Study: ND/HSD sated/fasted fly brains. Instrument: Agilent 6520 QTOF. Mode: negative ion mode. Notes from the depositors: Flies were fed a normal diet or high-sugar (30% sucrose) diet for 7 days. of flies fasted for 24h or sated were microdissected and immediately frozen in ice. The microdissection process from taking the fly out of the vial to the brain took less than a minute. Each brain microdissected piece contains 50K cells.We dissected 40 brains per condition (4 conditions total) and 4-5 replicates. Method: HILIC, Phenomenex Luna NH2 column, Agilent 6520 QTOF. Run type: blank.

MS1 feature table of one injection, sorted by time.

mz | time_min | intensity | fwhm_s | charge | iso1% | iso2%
490.800 | 29.65 | 1.3e3 | 20 | - | - | -
212.912 | 29.65 | 1.0e3 | 33 | - | - | -
516.802 | 29.65 | 6.7e2 | 4 | - | - | -
195.034 | 29.65 | 6.4e2 | 41 | - | - | -
275.878 | 29.65 | 5.3e2 | 10 | - | - | -
285.047 | 29.67 | 1.2e3 | 59 | - | - | -
358.882 | 29.67 | 9.5e2 | 6 | - | - | -
176.931 | 29.67 | 8.3e2 | 59 | - | - | -
174.058 | 29.67 | 7.5e2 | 29 | - | - | -
371.872 | 29.67 | 5.2e2 | 8 | - | - | -
374.852 | 29.68 | 7.6e2 | 35 | - | - | -
177.040 | 29.72 | 1.1e3 | 9 | - | - | -
431.831 | 29.72 | 6.1e2 | 31 | - | - | -
734.761 | 29.72 | 5.2e2 | 18 | - | - | -
416.873 | 29.73 | 1.1e3 | 23 | - | - | -
372.867 | 29.73 | 7.3e2 | 34 | - | - | -
388.813 | 29.73 | 5.3e2 | 10 | - | - | -
400.857 | 29.73 | 5.2e2 | 27 | - | - | -
413.854 | 29.75 | 1.1e3 | 9 | - | - | -
551.813 | 29.75 | 5.4e2 | 8 | - | - | -
353.855 | 29.77 | 7.7e2 | 11 | - | - | -
760.765 | 29.77 | 6.5e2 | 44 | - | - | -
559.807 | 29.77 | 6.0e2 | 15 | - | - | -
417.073 | 29.78 | 9.9e2 | 11 | - | - | -
596.810 | 29.78 | 8.5e2 | 36 | - | - | -
247.052 | 29.78 | 7.6e2 | 14 | - | - | -
205.159 | 29.78 | 7.4e2 | 19 | - | - | -
622.822 | 29.78 | 7.0e2 | 96 | - | - | -
434.101 | 29.78 | 5.5e2 | 7 | - | - | -
311.906 | 29.80 | 1.0e3 | 16 | - | - | -
417.871 | 29.80 | 5.6e2 | 8 | - | - | -
120.039 | 29.82 | 1.2e3 | 117 | - | - | -
285.049 | 29.82 | 1.2e3 | 16 | - | - | -
691.970 | 29.82 | 9.7e2 | 13 | - | - | -
168.962 | 29.82 | 7.6e2 | 17 | - | - | -
212.073 | 29.82 | 7.3e2 | 27 | - | - | -
272.879 | 29.82 | 7.0e2 | 13 | - | - | -
516.799 | 29.82 | 6.0e2 | 9 | - | - | -
683.791 | 29.82 | 5.6e2 | 33 | - | - | -
260.920 | 29.83 | 1.1e3 | 20 | - | - | -
235.181 | 29.83 | 9.8e2 | 15 | - | - | -
320.883 | 29.85 | 5.3e2 | 18 | - | - | -
256.233 | 29.85 | 5.2e2 | 5 | - | - | -
655.791 | 29.87 | 7.0e2 | 27 | - | - | -
353.857 | 29.88 | 8.1e2 | 41 | - | - | -
553.821 | 29.88 | 8.0e2 | 12 | - | - | -
98.954 | 29.88 | 6.0e2 | 10 | - | - | -
312.984 | 29.88 | 5.7e2 | 15 | - | - | -
613.786 | 29.90 | 6.2e2 | 57 | - | - | -
317.893 | 29.90 | 5.6e2 | 26 | - | - | -
655.794 | 29.90 | 5.5e2 | 30 | - | - | -
379.905 | 29.92 | 7.6e2 | 24 | - | - | -
129.093 | 29.92 | 6.9e2 | 19 | - | - | -
516.804 | 29.92 | 6.3e2 | 10 | - | - | -
400.861 | 29.92 | 5.2e2 | 21 | - | - | -
339.897 | 29.93 | 8.6e2 | 42 | - | - | -
193.053 | 29.95 | 9.9e2 | 17 | - | - | -
233.047 | 29.95 | 8.0e2 | 10 | - | - | -
490.802 | 29.97 | 1.1e3 | 34 | - | - | -
247.048 | 29.97 | 1.0e3 | 18 | - | - | -
413.824 | 29.97 | 9.6e2 | 6 | - | - | -
494.959 | 29.97 | 5.8e2 | 7 | - | - | -
416.875 | 29.98 | 1.1e3 | 6 | - | - | -
247.052 | 29.98 | 9.0e2 | 8 | - | - | -
499.837 | 30.00 | 9.2e2 | 9 | - | - | -
311.908 | 30.00 | 8.4e2 | 15 | - | - | -
553.819 | 30.00 | 7.6e2 | 19 | - | - | -
442.874 | 30.02 | 6.6e2 | 18 | - | - | -
596.795 | 30.02 | 6.5e2 | 12 | - | - | -
630.790 | 30.02 | 6.3e2 | 25 | - | - | -
195.032 | 30.02 | 5.5e2 | 5 | - | - | -
691.977 | 30.03 | 1.0e3 | 7 | - | - | -
516.796 | 30.03 | 5.4e2 | 7 | - | - | -
199.170 | 30.05 | 9.5e2 | 24 | - | - | -
595.781 | 30.05 | 7.8e2 | 14 | - | - | -
807.989 | 30.05 | 6.6e2 | 56 | - | - | -
658.789 | 30.05 | 6.0e2 | 27 | - | - | -
606.000 | 30.05 | 5.5e2 | 17 | - | - | -
196.904 | 30.07 | 8.6e2 | 13 | - | - | -
417.074 | 30.07 | 5.5e2 | 9 | - | - | -
196.904 | 30.08 | 9.7e2 | 50 | - | - | -
209.067 | 30.08 | 7.4e2 | 108 | - | - | -
272.879 | 30.10 | 7.6e2 | 16 | - | - | -
1042.044 | 30.10 | 6.4e2 | 23 | - | - | -
502.842 | 30.10 | 5.8e2 | 9 | - | - | -
399.867 | 30.13 | 1.1e3 | 8 | - | - | -
253.021 | 30.13 | 1.0e3 | 113 | - | - | -
275.106 | 30.13 | 7.1e2 | 50 | - | - | -
613.785 | 30.13 | 5.7e2 | 15 | - | - | -
233.043 | 30.15 | 1.1e3 | 28 | - | - | -
639.782 | 30.15 | 8.7e2 | 88 | - | - | -
379.910 | 30.15 | 7.4e2 | 30 | - | - | -
554.816 | 30.15 | 6.6e2 | 51 | - | - | -
551.819 | 30.15 | 5.4e2 | 8 | - | - | -
174.058 | 30.17 | 8.6e2 | 26 | - | - | -
1031.980 | 30.17 | 5.4e2 | 52 | - | - | -
311.904 | 30.18 | 1.0e3 | 25 | - | - | -
356.844 | 30.18 | 7.0e2 | 13 | - | - | -
319.888 | 30.18 | 5.3e2 | 11 | - | - | -
435.084 | 30.20 | 1.2e3 | 36 | - | - | -
434.968 | 30.20 | 7.9e2 | 12 | - | - | -
212.915 | 30.22 | 8.9e2 | 35 | - | - | -
381.906 | 30.22 | 5.4e2 | 5 | - | - | -
413.875 | 30.23 | 1.1e3 | 13 | - | - | -
275.880 | 30.23 | 5.3e2 | 23 | - | - | -
177.040 | 30.25 | 9.8e2 | 34 | - | - | -
199.170 | 30.25 | 8.7e2 | 36 | - | - | -
209.934 | 30.25 | 8.2e2 | 33 | - | - | -
553.812 | 30.25 | 6.8e2 | 7 | - | - | -
350.854 | 30.25 | 5.8e2 | 12 | - | - | -
413.823 | 30.27 | 1.1e3 | 10 | - | - | -
115.078 | 30.27 | 8.1e2 | 9 | - | - | -
560.806 | 30.27 | 7.5e2 | 93 | - | - | -
441.867 | 30.28 | 7.2e2 | 8 | - | - | -
141.017 | 30.28 | 6.9e2 | 24 | - | - | -
1042.042 | 30.28 | 6.6e2 | 9 | - | - | -
137.937 | 30.30 | 9.6e2 | 42 | - | - | -
502.836 | 30.30 | 6.4e2 | 60 | - | - | -
706.993 | 30.30 | 6.0e2 | 45 | - | - | -
366.882 | 30.30 | 5.5e2 | 9 | - | - | -
434.097 | 30.30 | 5.3e2 | 5 | - | - | -
173.078 | 30.32 | 9.5e2 | 20 | - | - | -
364.890 | 30.32 | 9.0e2 | 21 | - | - | -
116.998 | 30.32 | 7.0e2 | 25 | - | - | -
657.786 | 30.32 | 5.6e2 | 15 | - | - | -
212.077 | 30.32 | 5.3e2 | 30 | - | - | -
233.047 | 30.35 | 1.0e3 | 12 | - | - | -
490.800 | 30.37 | 8.1e2 | 32 | - | - | -
198.953 | 30.37 | 6.6e2 | 24 | - | - | -
254.903 | 30.37 | 5.9e2 | 15 | - | - | -
358.879 | 30.38 | 1.2e3 | 162 | - | - | -
339.895 | 30.38 | 8.8e2 | 46 | - | - | -
596.815 | 30.38 | 7.4e2 | 19 | - | - | -
313.904 | 30.38 | 6.4e2 | 25 | - | - | -
416.873 | 30.40 | 1.2e3 | 78 | - | - | -
247.049 | 30.40 | 1.1e3 | 9 | - | - | -
193.054 | 30.40 | 1.1e3 | 29 | - | - | -
640.783 | 30.40 | 7.1e2 | 25 | - | - | -
958.971 | 30.42 | 1.1e3 | 28 | - | - | -
1030.017 | 30.43 | 9.3e2 | 29 | - | - | -
311.907 | 30.43 | 8.5e2 | 15 | - | - | -
655.792 | 30.43 | 6.3e2 | 57 | - | - | -
516.805 | 30.43 | 5.7e2 | 11 | - | - | -
174.058 | 30.45 | 8.8e2 | 52 | - | - | -
700.792 | 30.45 | 5.6e2 | 27 | - | - | -
658.796 | 30.45 | 5.3e2 | 13 | - | - | -
214.912 | 30.47 | 1.2e3 | 10 | - | - | -
553.820 | 30.47 | 7.6e2 | 16 | - | - | -
516.795 | 30.47 | 6.0e2 | 6 | - | - | -
260.919 | 30.48 | 1.0e3 | 40 | - | - | -
553.815 | 30.48 | 7.5e2 | 29 | - | - | -
227.203 | 30.48 | 7.4e2 | 15 | - | - | -
272.880 | 30.50 | 7.7e2 | 32 | - | - | -
595.784 | 30.50 | 6.0e2 | 18 | - | - | -
297.027 | 30.50 | 5.3e2 | 21 | - | - | -
435.086 | 30.52 | 1.1e3 | 14 | - | - | -
538.944 | 30.52 | 5.2e2 | 36 | - | - | -
580.814 | 30.53 | 1.1e3 | 78 | - | - | -
596.800 | 30.53 | 6.5e2 | 28 | - | - | -
434.972 | 30.55 | 9.8e2 | 23 | - | - | -
612.785 | 30.55 | 8.6e2 | 61 | - | - | -
441.871 | 30.55 | 7.8e2 | 58 | - | - | -
198.957 | 30.55 | 7.8e2 | 12 | - | - | -
459.831 | 30.55 | 6.1e2 | 19 | - | - | -
235.182 | 30.57 | 1.2e3 | 60 | - | - | -
374.852 | 30.57 | 9.1e2 | 125 | - | - | -
168.964 | 30.58 | 9.3e2 | 10 | - | - | -
330.988 | 30.58 | 5.5e2 | 17 | - | - | -
259.921 | 30.60 | 1.2e3 | 80 | - | - | -
314.905 | 30.60 | 9.5e2 | 10 | - | - | -
116.999 | 30.60 | 6.4e2 | 9 | - | - | -
1031.991 | 30.60 | 5.9e2 | 8 | - | - | -
254.905 | 30.62 | 8.1e2 | 63 | - | - | -
176.928 | 30.62 | 8.1e2 | 33 | - | - | -
94.981 | 30.63 | 8.0e2 | 38 | - | - | -
682.784 | 30.67 | 5.9e2 | 16 | - | - | -
1042.045 | 30.67 | 5.8e2 | 23 | - | - | -
435.080 | 30.68 | 1.0e3 | 6 | - | - | -
193.053 | 30.70 | 1.2e3 | 17 | - | - | -
356.994 | 30.70 | 1.2e3 | 151 | - | - | -
212.074 | 30.70 | 5.8e2 | 51 | - | - | -
319.889 | 30.70 | 5.4e2 | 34 | - | - | -
311.903 | 30.72 | 8.3e2 | 17 | - | - | -
596.810 | 30.72 | 6.8e2 | 28 | - | - | -
276.877 | 30.72 | 5.3e2 | 11 | - | - | -
379.908 | 30.75 | 7.4e2 | 23 | - | - | -
205.159 | 30.75 | 6.8e2 | 45 | - | - | -
293.175 | 30.75 | 6.7e2 | 26 | - | - | -
209.070 | 30.77 | 1.0e3 | 24 | - | - | -
134.973 | 30.77 | 7.5e2 | 45 | - | - | -
416.868 | 30.77 | 6.3e2 | 18 | - | - | -
330.915 | 30.78 | 1.1e3 | 63 | - | - | -
168.962 | 30.78 | 8.8e2 | 23 | - | - | -
431.837 | 30.78 | 5.4e2 | 9 | - | - | -
734.766 | 30.78 | 5.3e2 | 19 | - | - | -
214.913 | 30.80 | 1.2e3 | 20 | - | - | -
519.849 | 30.80 | 1.2e3 | 54 | - | - | -
983.997 | 30.80 | 1.1e3 | 24 | - | - | -
413.874 | 30.80 | 1.0e3 | 12 | - | - | -
141.016 | 30.80 | 6.9e2 | 23 | - | - | -
